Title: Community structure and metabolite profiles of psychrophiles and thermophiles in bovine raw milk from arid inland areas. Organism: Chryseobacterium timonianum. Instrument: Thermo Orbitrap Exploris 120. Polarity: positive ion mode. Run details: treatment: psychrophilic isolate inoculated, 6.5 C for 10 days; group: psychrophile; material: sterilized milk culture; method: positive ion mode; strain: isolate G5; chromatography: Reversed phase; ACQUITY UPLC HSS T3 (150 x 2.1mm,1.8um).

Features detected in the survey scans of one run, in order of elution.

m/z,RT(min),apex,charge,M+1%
451.1695,5.14,2.1e5,1,24
285.2905,5.14,1.7e5,1,22
378.3221,5.14,7.6e4,-,-
411.1770,5.14,1.6e5,1,35
123.0919,5.14,3.8e4,-,-
109.5241,5.14,3.8e4,-,-
301.2855,5.15,6.8e4,-,-
324.4206,5.15,5.7e4,-,-
102.5357,5.15,4.2e4,-,-
299.1106,5.15,2.4e5,1,15
337.1991,5.15,1.0e5,-,-
545.3707,5.15,8.8e4,1,38
650.6064,5.15,4.7e4,-,-
292.1923,5.15,3.7e4,-,-
277.1284,5.15,3.4e4,-,-
401.2952,5.16,4.9e4,-,-
135.0443,5.16,4.7e4,-,-
327.1787,5.16,3.8e4,-,-
195.0655,5.16,2.7e5,1,17
112.5199,5.16,6.0e4,-,-
261.5590,5.16,4.9e4,-,-
290.7919,5.16,4.4e4,-,-
133.0286,5.17,5.4e4,-,-
100.5127,5.17,4.2e4,-,-
258.9797,5.17,3.6e4,-,-
158.0365,5.17,3.5e4,-,-
384.3092,5.17,2.1e5,1,25
406.3533,5.17,1.8e5,1,29
542.6749,5.17,7.3e4,3,53
321.0373,5.17,4.4e4,-,-
248.1627,5.17,3.8e4,-,-
428.3364,5.17,5.3e4,-,-
371.2048,5.17,4.3e4,-,-
118.5278,5.18,9.1e4,-,-
315.4312,5.18,7.0e4,-,-
175.4804,5.18,4.1e4,-,-
186.2219,5.18,2.2e5,-,-
240.1962,5.18,8.3e4,-,-
419.8120,5.18,6.8e4,-,-
258.2068,5.18,4.6e4,-,-
225.1490,5.18,3.8e4,-,-
360.2328,5.19,1.2e5,1,24
149.9882,5.19,3.5e4,-,-
354.2258,5.19,1.3e5,-,-
122.0966,5.19,4.9e4,-,-
651.2087,5.19,4.5e4,-,-
847.6997,5.19,4.1e4,-,-
196.0870,5.19,3.6e4,-,-
397.3838,5.19,3.5e4,-,-
300.2176,5.20,1.2e5,-,-
211.1333,5.20,3.9e4,-,-
574.4921,5.20,3.5e4,-,-
110.5220,5.20,2.7e5,-,-
288.2733,5.20,1.9e5,-,-
224.0921,5.20,1.7e5,-,-
307.1889,5.20,1.4e5,-,-
315.6317,5.20,7.6e4,-,-
362.2600,5.20,5.5e4,-,-
430.6536,5.20,5.1e4,-,-
397.7987,5.20,3.9e4,-,-
288.2555,5.21,1.6e5,1,16
163.1120,5.21,1.4e5,-,-
302.1967,5.21,5.8e4,-,-
289.3147,5.21,4.7e4,-,-
289.2722,5.21,4.6e4,-,-
261.5591,5.21,9.3e4,-,-
172.1529,5.21,3.9e4,-,-
391.8356,5.22,1.8e5,2,53
327.1422,5.22,7.5e4,-,-
112.5195,5.22,5.1e4,-,-
230.1403,5.22,4.9e4,-,-
348.3119,5.22,4.0e4,-,-
759.5734,5.22,3.4e4,-,-
288.1756,5.22,1.9e5,1,30
254.2484,5.22,9.3e4,-,-
373.2206,5.22,3.9e4,-,-
119.0138,5.23,1.6e5,-,-
200.2013,5.23,8.8e4,-,-
651.2090,5.23,5.5e4,-,-
664.4581,5.23,4.3e4,-,-
334.1141,5.23,3.6e4,-,-
445.9711,5.23,3.6e4,-,-
251.1639,5.23,3.6e4,-,-
301.1991,5.23,3.6e4,-,-
129.0661,5.23,3.4e4,-,-
235.1330,5.23,8.7e4,-,-
651.0083,5.23,7.4e4,-,-
283.2747,5.23,4.6e4,-,-
261.8935,5.23,3.4e4,-,-
208.0156,5.23,3.4e4,-,-
313.0902,5.24,2.6e5,1,12
291.1083,5.24,7.7e4,-,-
215.1259,5.24,4.0e4,-,-
123.0807,5.24,3.8e4,-,-
249.1854,5.24,2.2e5,1,15
307.0973,5.24,6.3e4,-,-
192.1387,5.24,4.3e4,-,-
496.3408,5.24,3.7e4,-,-
213.1466,5.25,1.1e5,-,-
114.0167,5.25,4.9e4,-,-
112.5198,5.25,8.2e4,-,-
163.0756,5.25,7.1e4,-,-
259.0817,5.25,3.9e4,-,-
789.6197,5.25,3.8e4,-,-
321.2373,5.25,3.7e4,-,-
542.3400,5.26,7.5e4,-,-
110.5185,5.26,6.1e4,-,-
135.0807,5.26,4.6e4,-,-
137.0460,5.26,3.6e4,-,-
289.3104,5.26,1.1e5,-,-
303.2728,5.26,9.1e4,-,-
143.9593,5.26,4.5e4,-,-
185.0922,5.26,4.1e4,-,-
288.3235,5.27,1.5e5,-,-
117.9598,5.27,8.5e4,-,-
271.2275,5.27,7.0e4,-,-
288.3174,5.27,2.6e5,-,-
291.2993,5.27,1.7e5,-,-
331.1913,5.27,1.2e5,-,-
428.3377,5.27,8.3e4,-,-
542.5080,5.27,7.8e4,-,-
265.1784,5.27,7.5e4,-,-
847.5001,5.27,6.2e4,-,-
184.0019,5.27,5.8e4,-,-
847.3002,5.27,5.8e4,-,-
463.1719,5.27,5.4e4,-,-
313.1798,5.27,5.4e4,-,-
552.5077,5.27,5.1e4,-,-
407.3330,5.27,4.9e4,-,-
239.1272,5.27,4.8e4,-,-
495.3003,5.27,4.2e4,-,-
258.2430,5.28,1.4e5,-,-
184.4856,5.28,8.4e4,-,-
591.4275,5.28,5.2e4,-,-
221.9945,5.28,4.0e4,-,-
385.3491,5.28,3.8e4,-,-
267.7851,5.28,8.1e4,-,-
310.1139,5.28,7.8e4,-,-
175.9549,5.28,4.6e4,-,-
103.9558,5.28,4.4e4,-,-
172.1699,5.29,1.0e5,-,-
225.1964,5.29,7.1e4,-,-
152.9952,5.29,5.3e4,-,-
178.1230,5.29,5.2e4,-,-
394.2877,5.29,4.8e4,-,-
192.1386,5.29,4.2e4,-,-
429.3739,5.29,4.1e4,-,-
397.3835,5.29,3.6e4,-,-
540.2196,5.29,2.2e5,1,37
381.1679,5.30,6.7e4,-,-
293.1726,5.30,6.2e4,-,-
215.1259,5.30,3.8e4,-,-
385.1838,5.30,9.1e4,-,-
247.1786,5.30,9.1e4,-,-
562.2019,5.30,7.1e4,-,-
542.6750,5.30,5.9e4,-,-
124.0395,5.30,4.1e4,-,-
283.2633,5.31,4.0e4,-,-
230.1403,5.31,4.0e4,-,-
699.4955,5.32,7.0e4,-,-
208.1337,5.32,4.6e4,-,-
583.5589,5.32,1.6e5,-,-
167.1069,5.32,1.1e5,-,-
270.2796,5.32,9.6e4,-,-
267.0609,5.32,6.8e4,-,-
140.9860,5.32,6.2e4,-,-
350.9363,5.32,2.3e5,-,-
180.0383,5.32,5.1e4,-,-
193.1221,5.33,1.3e5,-,-
207.1747,5.33,1.2e5,-,-
158.9863,5.33,6.8e4,-,-
295.2266,5.33,4.2e4,-,-
258.2797,5.33,3.3e5,1,22
109.0225,5.34,2.3e5,-,-
195.9938,5.34,1.9e5,-,-
112.5196,5.34,1.1e5,-,-
287.2780,5.34,9.8e4,-,-
226.2534,5.34,8.5e4,-,-
167.9989,5.34,8.3e4,-,-
430.9881,5.34,8.1e4,-,-
384.2905,5.34,6.7e4,-,-
308.2591,5.34,6.5e4,-,-
308.2951,5.34,4.6e4,-,-
130.0864,5.34,4.3e4,-,-
351.2707,5.35,1.5e5,-,-
339.3741,5.35,1.0e5,-,-
229.1928,5.35,8.5e4,-,-
242.2848,5.35,8.3e4,-,-
182.5878,5.35,6.6e4,-,-
230.1835,5.35,6.4e4,-,-
292.1033,5.35,4.9e4,-,-
354.2986,5.35,2.8e5,1,33
158.1542,5.35,1.1e5,-,-
847.5001,5.35,7.9e4,-,-
200.1469,5.36,1.6e5,-,-
186.9813,5.36,1.4e5,-,-
354.9327,5.36,1.4e5,-,-
335.0854,5.36,1.2e5,-,-
471.4529,5.36,9.5e4,-,-
165.9831,5.36,9.3e4,-,-
